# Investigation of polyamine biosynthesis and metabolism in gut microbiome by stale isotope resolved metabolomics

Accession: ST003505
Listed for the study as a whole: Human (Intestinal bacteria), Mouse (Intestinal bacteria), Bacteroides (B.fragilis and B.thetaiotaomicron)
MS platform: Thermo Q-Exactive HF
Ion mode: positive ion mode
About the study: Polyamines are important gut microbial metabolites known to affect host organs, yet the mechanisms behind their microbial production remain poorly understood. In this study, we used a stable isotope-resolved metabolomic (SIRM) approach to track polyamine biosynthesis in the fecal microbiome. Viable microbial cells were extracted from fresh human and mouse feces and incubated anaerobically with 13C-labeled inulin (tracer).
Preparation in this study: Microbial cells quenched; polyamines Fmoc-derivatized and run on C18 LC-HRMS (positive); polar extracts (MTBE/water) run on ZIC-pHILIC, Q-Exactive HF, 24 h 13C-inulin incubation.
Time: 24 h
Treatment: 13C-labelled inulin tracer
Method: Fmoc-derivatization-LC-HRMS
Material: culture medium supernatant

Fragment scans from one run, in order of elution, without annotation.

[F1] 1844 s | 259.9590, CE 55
mz;Int. (%)
119.9291;100
64.1972;88
95.7470;80
67.4059;78
199.0794;78
56.3566;69

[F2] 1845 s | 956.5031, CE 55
mz;Int. (%)
132.1061;100
293.9200;100
268.7285;90
149.1004;87
69.9720;84

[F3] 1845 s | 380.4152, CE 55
mz;Int. (%)
165.6517;100
96.7676;92
104.8604;91
124.9482;89
57.1250;81
168.5817;81
53.0673;70

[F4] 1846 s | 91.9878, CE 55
mz;Int. (%)
80.5419;100
65.0569;93
52.7746;92

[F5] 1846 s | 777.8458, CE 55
mz;Int. (%)
69.0031;100
162.2793;97
62.7944;83
379.8903;82
60.7252;79

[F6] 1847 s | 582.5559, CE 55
mz;Int. (%)
91.5679;100
331.8165;100
433.6329;99
109.5839;91
100.4568;86
264.3328;86
67.8151;85
202.9280;79
148.7265;77
146.3351;77
58.2035;71
53.2493;66
52.6661;64

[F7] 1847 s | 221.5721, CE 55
mz;Int. (%)
131.1667;100
104.8738;88
81.4963;80
52.4027;75
71.0651;73
60.1116;71
56.1857;69
54.6409;65

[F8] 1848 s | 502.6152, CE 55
mz;Int. (%)
489.3769;100
488.8123;90
131.0885;87
153.8943;75

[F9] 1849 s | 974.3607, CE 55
mz;Int. (%)
652.8141;100
599.0430;99
762.7457;91
846.5751;89
538.6501;86
125.0082;81
115.0944;75
125.0178;74
226.0845;74

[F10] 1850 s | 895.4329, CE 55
mz;Int. (%)
872.9128;100
600.6914;98
243.3710;86
343.5715;80
294.4761;77
72.2332;74
198.9543;70

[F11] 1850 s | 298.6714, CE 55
mz;Int. (%)
200.5899;100
104.3073;97
228.7117;91
157.2712;88
102.6689;82
60.9884;76
50.6867;75
71.6511;75
51.6833;68
54.3452;67

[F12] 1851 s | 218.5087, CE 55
mz;Int. (%)
61.3736;100
79.6145;99
187.1454;98
70.3544;97
209.1236;89
59.4538;87
63.8259;79
61.2875;78
57.3080;77
54.6050;77
54.9347;73

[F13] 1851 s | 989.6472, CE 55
mz;Int. (%)
711.7527;100
748.7993;100
647.5505;92
145.1670;85
82.0997;75

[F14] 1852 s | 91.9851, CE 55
mz;Int. (%)
51.4727;100
59.1914;100

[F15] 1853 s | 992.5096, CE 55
mz;Int. (%)
196.8691;100
126.9533;91
392.3369;82
466.7287;78

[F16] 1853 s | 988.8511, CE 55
mz;Int. (%)
373.6697;100
699.4595;98
169.8117;86
80.0253;86
488.0638;83

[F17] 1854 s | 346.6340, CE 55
mz;Int. (%)
184.0281;100
105.3704;96
342.4102;95
62.4467;91
65.2820;89
104.4682;85
71.7397;79

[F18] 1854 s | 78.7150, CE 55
mz;Int. (%)
72.6296;100
64.7411;94
58.5773;94
60.6880;91
53.2331;84
51.0413;78

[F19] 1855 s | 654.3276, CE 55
mz;Int. (%)
314.4566;100
219.0026;85
107.3492;82
556.3104;80
50.5746;77
97.3058;73
91.7682;73
67.6265;71

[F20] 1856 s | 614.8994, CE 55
mz;Int. (%)
571.8127;100
454.4461;91
336.7144;88
559.3469;85
430.4587;85
72.0098;84
111.8684;80

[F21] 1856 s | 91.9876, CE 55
mz;Int. (%)
67.7213;100
56.5554;84
54.4699;83
66.9356;77

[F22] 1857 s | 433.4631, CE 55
mz;Int. (%)
93.0889;100
156.0055;99
245.9373;98
200.2060;97

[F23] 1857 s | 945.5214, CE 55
mz;Int. (%)
135.6586;100
835.9671;97
464.5703;97
265.4926;91
305.3786;90
148.1386;88
107.6782;79
116.3921;72
280.6690;70

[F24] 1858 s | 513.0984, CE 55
mz;Int. (%)
394.1184;100
289.3065;93
344.3502;92
449.6818;90
97.9839;84
138.0150;83

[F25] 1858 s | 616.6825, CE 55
mz;Int. (%)
123.1853;100
360.2477;89
321.6070;84
499.0343;83
78.4319;76

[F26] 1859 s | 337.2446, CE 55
mz;Int. (%)
181.7124;100
130.3463;94
142.5959;89
295.2483;88
279.9566;84
137.3199;80
67.0049;77
74.7889;75
56.1274;71
57.4502;70
55.2193;67

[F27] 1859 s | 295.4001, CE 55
mz;Int. (%)
240.5153;100
124.3093;90
97.8445;86
57.1402;81
115.0476;78
50.1742;74

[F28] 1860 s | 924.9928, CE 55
mz;Int. (%)
737.8277;100
246.9499;99
618.7105;87
470.2511;84

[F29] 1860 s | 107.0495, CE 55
mz;Int. (%)
72.1062;100
90.5817;84
83.2564;82
73.6848;80
87.5493;78

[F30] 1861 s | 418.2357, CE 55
mz;Int. (%)
165.6015;100
51.3498;93
120.7212;93
247.0197;93
89.5262;91
68.6809;86
63.4660;84
65.9829;76
56.1211;74

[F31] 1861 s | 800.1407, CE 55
mz;Int. (%)
769.0213;100
312.1485;86
120.1380;85
168.0625;85
370.6649;81
219.2002;76

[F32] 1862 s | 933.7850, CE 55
mz;Int. (%)
709.2390;100
106.2302;100
197.6307;99
148.1229;96
141.2243;96
185.2516;92
79.8703;85

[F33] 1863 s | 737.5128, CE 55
mz;Int. (%)
579.2250;100
523.9836;97
374.2838;93
516.2704;83

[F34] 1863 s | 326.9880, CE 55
mz;Int. (%)
147.0147;100
76.0563;81
179.1888;76
108.8728;75

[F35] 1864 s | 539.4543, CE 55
mz;Int. (%)
228.5900;100
99.5759;94
109.8433;89
188.6485;88
260.4229;87
296.2332;83
53.7097;79
72.5381;77
79.8741;73

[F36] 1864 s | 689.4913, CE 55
mz;Int. (%)
61.9680;100
482.2995;98
347.2818;92
294.7548;86
294.2802;84
471.3458;81
59.0246;80
136.9860;79
85.0530;78
241.8609;78
151.8349;74
88.9782;74

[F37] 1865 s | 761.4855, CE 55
mz;Int. (%)
610.5109;100
67.3638;79
146.1502;74
96.7572;73
389.1857;69

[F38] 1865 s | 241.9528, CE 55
mz;Int. (%)
94.8384;100
92.0542;89
67.2195;87
65.2514;80
86.2644;78
103.3820;68
54.5215;63
50.4949;61

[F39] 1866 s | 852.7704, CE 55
mz;Int. (%)
206.8882;100
419.2459;98
212.1419;95
814.2192;91
284.0168;91
332.7744;88
211.0150;85
82.9319;83
73.0523;80
78.0972;76

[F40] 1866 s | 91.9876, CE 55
mz;Int. (%)
83.1383;100
